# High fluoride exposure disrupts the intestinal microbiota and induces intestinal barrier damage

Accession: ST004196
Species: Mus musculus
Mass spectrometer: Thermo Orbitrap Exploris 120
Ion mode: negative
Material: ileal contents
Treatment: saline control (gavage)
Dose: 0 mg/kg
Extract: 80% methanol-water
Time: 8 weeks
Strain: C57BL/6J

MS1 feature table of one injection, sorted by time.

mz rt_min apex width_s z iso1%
88.988 0.13 1.1e6 5 - -
146.938 0.17 1.8e6 5 - -
75.009 0.21 1.5e6 4 - -
88.988 0.23 1.1e6 4 - -
88.988 0.28 1.2e6 2 - -
88.988 0.32 1.1e6 3 1 3
112.985 0.33 5.6e5 10 - -
146.938 0.37 1.7e6 7 - -
75.009 0.37 1.4e6 7 - -
88.988 0.37 1.2e6 4 - -
88.988 0.43 1.2e6 4 - -
75.009 0.44 1.4e6 6 - -
146.938 0.48 1.9e6 7 - -
88.988 0.50 1.1e6 3 - -
294.879 0.50 6.0e5 3 1 20
170.833 0.51 1.1e6 2 - -
168.836 0.51 5.8e5 2 - -
304.908 0.51 2.8e6 3 1 18
148.949 0.51 1.1e6 3 - -
275.905 0.51 8.8e5 3 1 12
172.830 0.51 7.0e5 2 1 10
418.889 0.52 1.4e6 3 1 32
387.939 0.53 4.1e6 2 - -
500.919 0.53 2.3e6 2 - -
502.917 0.53 1.4e6 2 1 43
306.907 0.53 7.4e5 3 1 30
474.922 0.53 6.5e5 2 1 39
376.909 0.53 6.1e5 2 1 39
473.925 0.53 5.6e5 2 - -
388.936 0.53 3.9e6 2 1 30
516.896 0.53 2.0e6 2 1 49
501.920 0.53 1.3e6 2 - -
472.924 0.53 7.8e5 2 - -
312.902 0.53 5.9e5 2 1 18
262.930 0.54 2.2e6 3 1 25
130.983 0.54 1.2e6 3 1 16
532.872 0.54 7.6e5 2 1 34
276.953 0.54 5.8e5 3 - -
278.907 0.54 5.1e5 3 1 16
487.038 0.54 2.7e6 1 - -
503.016 0.54 1.9e6 1 1 32
389.035 0.54 1.5e6 1 1 25
488.040 0.54 1.5e6 1 - -
489.036 0.54 1.2e6 1 1 31
289.949 0.54 1.2e6 3 1 23
601.018 0.54 1.1e6 1 - -
202.119 0.54 1.0e6 2 - -
244.963 0.54 8.3e5 3 1 26
616.996 0.54 8.2e5 1 - -
587.138 0.54 6.1e5 1 - -
146.961 0.54 5.3e5 3 - -
275.056 0.55 1.2e6 1 - -
470.903 0.55 8.6e5 1 - -
382.022 0.55 7.4e5 1 - -
359.178 0.55 6.7e5 1 - -
291.028 0.55 6.5e5 2 - -
327.065 0.55 4.4e6 1 1 19
340.945 0.55 3.7e6 1 1 30
441.045 0.55 1.7e6 1 - -
356.923 0.55 1.7e6 1 1 20
222.037 0.55 1.2e6 1 - -
287.084 0.55 9.7e5 1 - -
268.042 0.55 9.0e5 1 - -
343.042 0.55 8.3e5 1 - -
290.022 0.55 5.1e5 1 - -
408.933 0.56 3.4e6 1 1 31
395.052 0.56 2.8e6 1 1 24
242.943 0.56 2.5e6 2 - -
476.920 0.56 2.1e6 1 - -
424.910 0.56 1.4e6 1 - -
544.908 0.56 1.3e6 1 - -
336.029 0.56 1.2e6 1 - -
492.897 0.56 1.2e6 1 - -
560.884 0.56 9.1e5 1 - -
423.059 0.56 9.0e5 2 - -
355.071 0.56 8.4e5 1 - -
404.017 0.56 7.9e5 1 - -
411.029 0.56 7.8e5 1 - -
645.008 0.56 6.7e5 1 - -
478.918 0.56 5.3e5 1 - -
592.997 0.56 4.9e5 1 - -
463.040 0.56 3.1e6 2 1 26
531.028 0.56 2.3e6 1 1 23
310.929 0.56 2.2e6 2 - -
599.015 0.56 2.0e6 1 1 25
667.002 0.56 1.5e6 1 - -
614.990 0.56 1.1e6 2 - -
479.015 0.56 1.0e6 1 - -
612.895 0.56 1.0e6 1 - -
734.989 0.56 9.5e5 2 - -
547.003 0.56 9.5e5 2 - -
472.004 0.56 7.6e5 1 - -
491.046 0.56 7.5e5 1 - -
628.871 0.56 6.8e5 1 - -
306.918 0.56 5.5e5 2 - -
559.033 0.56 5.4e5 1 - -
102.957 0.56 5.2e5 3 - -
539.991 0.56 5.2e5 1 - -
270.107 0.56 4.9e5 2 - -
498.915 0.56 4.3e6 2 1 24
378.915 0.56 4.0e6 2 1 18
566.902 0.56 3.2e6 2 1 23
514.890 0.56 2.8e6 2 1 16
446.903 0.56 2.7e6 2 1 17
634.889 0.56 2.1e6 2 1 26
702.877 0.56 1.5e6 2 - -
682.976 0.56 9.6e5 1 - -
750.964 0.56 8.3e5 2 - -
770.864 0.56 8.1e5 2 - -
802.977 0.56 6.7e5 1 - -
621.009 0.57 2.9e6 2 1 17
485.034 0.57 2.9e6 2 1 16
582.877 0.57 2.6e6 2 1 19
417.047 0.57 2.4e6 3 1 13
650.864 0.57 2.1e6 2 1 19
349.059 0.57 1.9e6 3 - -
756.984 0.57 1.8e6 2 1 22
281.072 0.57 1.6e6 3 - -
718.851 0.57 1.6e6 2 1 28
394.890 0.57 1.2e6 3 - -
598.852 0.57 1.2e6 2 - -
530.865 0.57 1.1e6 2 - -
786.838 0.57 1.1e6 2 - -
666.839 0.57 9.7e5 2 - -
462.877 0.57 9.3e5 2 - -
854.825 0.57 7.6e5 2 - -
818.950 0.57 7.4e5 2 - -
892.958 0.57 7.4e5 2 - -
886.937 0.57 7.3e5 1 - -
802.813 0.57 6.6e5 2 - -
763.841 0.57 5.7e5 2 - -
553.021 0.57 2.7e6 2 1 16
688.996 0.57 2.5e6 2 1 15
213.085 0.57 2.1e6 3 - -
636.983 0.57 2.0e6 2 1 15
772.957 0.57 1.9e6 2 1 19
824.970 0.57 1.2e6 2 1 29
734.825 0.57 8.3e5 2 - -
380.005 0.57 6.3e5 3 - -
805.822 0.57 5.4e5 1 - -
755.854 0.57 5.3e5 2 - -
779.896 0.57 5.3e5 1 - -
816.898 0.57 5.3e5 1 - -
748.914 0.57 5.1e5 1 - -
839.815 0.57 5.0e5 1 - -
358.023 0.58 2.8e6 3 1 13
290.036 0.58 2.6e6 3 1 15
426.011 0.58 2.4e6 3 - -
792.858 0.58 2.3e6 2 1 20
704.970 0.58 2.2e6 2 1 17
493.999 0.58 2.0e6 2 - -
568.996 0.58 1.6e6 2 - -
840.944 0.58 1.5e6 2 1 20
501.008 0.58 1.5e6 2 - -
908.932 0.58 1.2e6 2 - -
860.846 0.58 1.1e6 2 - -
766.851 0.58 1.1e6 1 - -
664.871 0.58 9.9e5 2 - -
924.905 0.58 8.2e5 2 - -
630.877 0.58 7.9e5 2 - -
652.956 0.58 7.7e5 2 - -
722.908 0.58 7.4e5 1 - -
800.846 0.58 7.1e5 1 - -
928.833 0.58 6.9e5 1 - -
714.921 0.58 6.5e5 1 - -
798.880 0.58 6.1e5 1 - -
782.908 0.58 6.0e5 2 - -
858.881 0.58 6.0e5 1 - -
834.838 0.58 5.8e5 1 - -
992.894 0.58 5.7e5 1 - -
729.848 0.58 5.5e5 1 - -
765.946 0.58 5.4e5 2 - -
775.340 0.58 5.4e5 1 - -
710.986 0.58 5.1e5 1 - -
377.066 0.58 3.5e6 3 1 13
876.819 0.58 3.1e6 1 1 15
892.793 0.58 2.6e6 2 1 21
706.851 0.58 2.3e6 1 1 16
840.779 0.58 2.0e6 1 - -
513.041 0.58 2.0e6 3 1 16
748.832 0.58 1.8e6 1 1 30
782.825 0.58 1.7e6 1 1 27
714.839 0.58 1.7e6 1 - -
581.028 0.58 1.7e6 2 - -
561.986 0.58 1.6e6 2 - -
597.002 0.58 1.6e6 2 - -
960.779 0.58 1.6e6 1 1 29
944.806 0.58 1.5e6 1 - -
816.818 0.58 1.5e6 1 1 30
680.845 0.58 1.5e6 1 - -
774.838 0.58 1.4e6 1 - -
629.973 0.58 1.3e6 2 - -
698.865 0.58 1.3e6 2 - -
649.015 0.58 1.2e6 2 - -
850.812 0.58 1.2e6 1 - -
713.934 0.58 1.1e6 2 - -
842.826 0.58 1.1e6 1 - -
788.931 0.58 1.0e6 2 - -
697.960 0.58 1.0e6 2 - -
732.858 0.58 1.0e6 2 - -
858.798 0.58 9.6e5 1 - -
720.943 0.58 9.6e5 2 - -
638.864 0.58 9.5e5 1 - -
832.873 0.58 9.3e5 1 1 42
717.003 0.58 9.3e5 2 - -
856.919 0.58 9.1e5 2 - -
790.812 0.58 8.9e5 1 - -
433.021 0.58 8.8e5 3 - -
800.964 0.58 8.7e5 2 - -
884.805 0.58 8.3e5 1 - -
866.869 0.58 7.6e5 1 1 65
312.018 0.58 7.4e5 3 - -
790.892 0.58 7.3e5 2 - -
781.921 0.58 6.8e5 2 - -
797.835 0.58 6.7e5 1 - -
804.902 0.58 6.7e5 1 - -
784.990 0.58 6.4e5 2 - -
824.883 0.58 6.3e5 2 - -
729.908 0.58 6.2e5 2 - -
976.920 0.58 6.2e5 2 - -
244.031 0.58 5.8e5 3 - -
868.950 0.58 5.7e5 1 - -
584.969 0.58 5.4e5 2 - -
960.861 0.58 5.2e5 1 - -
695.855 0.58 5.0e5 2 - -
309.079 0.59 4.4e6 3 1 10
704.806 0.59 2.8e6 1 - -
772.793 0.59 2.7e6 1 - -
445.053 0.59 2.5e6 3 1 19
636.818 0.59 2.2e6 1 - -
461.027 0.59 1.9e6 2 - -
568.831 0.59 1.9e6 1 - -
393.040 0.59 1.5e6 2 - -
529.015 0.59 1.5e6 2 - -
664.989 0.59 1.5e6 2 - -
500.844 0.59 1.5e6 2 - -
577.960 0.59 1.3e6 2 - -
732.976 0.59 1.2e6 2 - -
280.908 0.59 1.2e6 2 - -
645.947 0.59 1.2e6 2 - -
908.765 0.59 1.1e6 2 - -
196.947 0.59 1.1e6 2 - -
646.851 0.59 1.1e6 1 - -
509.973 0.59 1.1e6 2 - -
976.752 0.59 1.1e6 2 - -
441.985 0.59 1.1e6 2 - -
373.998 0.59 1.1e6 2 - -
722.824 0.59 1.0e6 1 - -
325.052 0.59 8.9e5 2 - -
638.817 0.59 8.3e5 1 - -
418.881 0.59 8.2e5 2 - -
748.950 0.59 8.0e5 1 - -
720.780 0.59 7.9e5 1 - -
432.856 0.59 7.9e5 2 - -
706.807 0.59 7.5e5 1 - -
764.887 0.59 7.3e5 1 - -
736.913 0.59 7.1e5 2 - -
764.805 0.59 6.8e5 1 - -
788.766 0.59 6.8e5 1 - -
257.065 0.59 6.8e5 2 - -
799.882 0.59 6.7e5 1 - -
680.962 0.59 6.6e5 1 - -
612.976 0.59 6.4e5 1 - -
856.753 0.59 6.2e5 1 - -
544.988 0.59 5.9e5 2 - -
365.033 0.59 5.1e5 3 - -
593.933 0.59 5.0e5 1 - -
173.104 0.59 4.0e6 3 - -
511.959 0.59 1.8e6 1 - -
579.947 0.59 1.2e6 1 - -
731.895 0.59 1.1e6 1 - -
747.869 0.59 1.1e6 1 - -
679.882 0.59 7.7e5 1 - -
375.984 0.60 3.8e6 1 - -
240.010 0.60 3.0e6 1 - -
335.008 0.60 2.7e6 1 - -
443.971 0.60 2.6e6 1 - -
267.020 0.60 2.5e6 1 - -
391.958 0.60 2.3e6 1 - -
402.995 0.60 2.0e6 1 - -
349.023 0.60 1.7e6 1 - -
418.969 0.60 1.5e6 1 - -
323.971 0.60 1.4e6 1 - -
470.983 0.60 1.0e6 1 - -
350.982 0.60 1.0e6 1 - -
767.848 0.60 5.4e5 2 - -
343.943 0.60 3.5e6 1 - -
221.999 0.60 2.5e6 1 - -
207.968 0.60 1.6e6 1 - -
281.086 0.60 1.3e6 1 - -
186.038 0.61 4.5e6 1 - -
225.061 0.61 4.1e6 2 - -
406.978 0.61 3.6e6 1 - -
272.086 0.61 3.2e6 1 - -
258.070 0.61 2.8e6 1 - -
301.008 0.61 2.4e6 1 - -
301.058 0.61 2.4e6 1 - -
360.045 0.61 2.3e6 1 - -
200.017 0.61 1.9e6 1 - -
425.038 0.61 1.9e6 1 - -
346.029 0.61 1.7e6 1 - -
273.112 0.61 1.6e6 1 - -
259.054 0.61 1.5e6 1 - -
194.103 0.61 1.3e6 1 - -
214.033 0.61 1.3e6 1 - -
236.015 0.61 9.5e5 1 - -
242.075 0.61 6.7e5 1 - -
433.974 0.61 3.6e6 1 - -
690.011 0.61 3.0e6 1 - -
284.098 0.61 2.8e6 1 - -
426.023 0.61 2.8e6 1 - -
580.970 0.61 2.8e6 1 - -
440.038 0.61 2.7e6 1 - -
439.054 0.61 2.0e6 1 - -
279.076 0.61 1.9e6 1 - -
315.024 0.61 1.8e6 1 - -
646.113 0.61 1.6e6 1 - -
74.025 0.61 1.3e6 1 - -
321.084 0.61 1.2e6 2 - -
295.000 0.61 1.2e6 1 - -
566.992 0.61 1.1e6 1 - -
570.130 0.61 8.2e5 1 - -
435.970 0.61 6.3e5 1 - -
325.125 0.61 6.1e5 1 - -
360.144 0.61 5.9e5 1 - -
300.129 0.61 5.1e5 1 - -
668.029 0.62 4.2e6 1 1 17
298.114 0.62 3.1e6 1 - -
304.070 0.62 3.1e6 2 - -
624.132 0.62 2.8e6 2 - -
558.988 0.62 2.7e6 1 - -
793.043 0.62 2.5e6 2 1 26
423.133 0.62 1.9e6 3 - -
815.025 0.62 1.6e6 1 - -
125.007 0.62 1.4e6 4 - -
270.076 0.62 1.4e6 1 - -
684.002 0.62 1.2e6 1 - -
771.128 0.62 9.3e5 1 - -
309.016 0.62 8.8e5 2 - -
374.159 0.62 8.5e5 1 - -
560.986 0.62 7.1e5 1 - -
411.992 0.62 6.9e5 3 - -
125.004 0.62 6.4e5 3 - -
306.086 0.62 6.4e5 2 - -
695.144 0.62 5.8e5 2 - -
475.959 0.62 5.8e5 2 - -
161.056 0.62 5.4e5 2 - -
315.080 0.62 5.4e5 3 - -
330.959 0.62 5.0e5 4 - -
896.075 0.62 3.3e6 2 1 28
537.006 0.62 1.9e6 3 - -
205.083 0.62 1.8e6 2 - -
257.044 0.62 1.8e6 2 - -
175.072 0.62 1.5e6 2 - -
918.058 0.62 1.5e6 1 - -
749.145 0.62 1.4e6 1 - -
88.040 0.62 1.3e6 4 - -
328.962 0.62 1.3e6 4 - -
852.179 0.62 1.1e6 2 - -
662.020 0.62 1.0e6 2 - -
548.147 0.62 8.7e5 3 - -
874.160 0.62 7.5e5 1 - -
364.091 0.62 7.4e5 4 - -
673.162 0.62 6.6e5 2 - -
934.033 0.62 5.4e5 1 - -
218.078 0.62 5.0e5 2 - -
602.150 0.63 3.8e6 2 1 20
210.065 0.63 2.7e6 2 - -
727.164 0.63 2.1e6 2 - -
131.082 0.63 1.6e6 2 - -
999.109 0.63 1.2e6 1 - -
787.048 0.63 1.1e6 1 - -
128.035 0.63 1.1e6 3 - -
549.131 0.63 9.6e5 2 - -
181.038 0.63 8.3e5 3 - -
212.062 0.63 7.7e5 3 - -
477.136 0.63 7.7e5 2 - -
682.023 0.63 7.3e5 2 - -
283.104 0.63 6.8e5 5 - -
326.109 0.63 6.2e5 2 - -
412.009 0.63 5.7e5 2 - -
228.018 0.63 5.7e5 1 - -
977.194 0.63 5.2e5 1 - -
729.163 0.63 5.1e5 1 - -
217.048 0.63 3.3e6 2 - -
275.053 0.63 1.6e6 4 - -
260.088 0.63 1.5e6 4 - -
219.045 0.63 1.2e6 2 - -
410.012 0.63 1.0e6 3 - -
326.072 0.63 1.0e6 3 - -
376.031 0.63 9.4e5 2 - -
785.056 0.63 8.9e5 2 - -
340.088 0.63 8.2e5 2 - -
807.037 0.63 8.1e5 1 - -
102.056 0.63 7.6e5 2 - -
498.114 0.63 6.8e5 3 - -
334.081 0.63 6.1e5 3 - -
189.088 0.63 5.7e5 3 - -
513.112 0.63 5.4e5 2 - -
539.003 0.63 5.3e5 3 - -
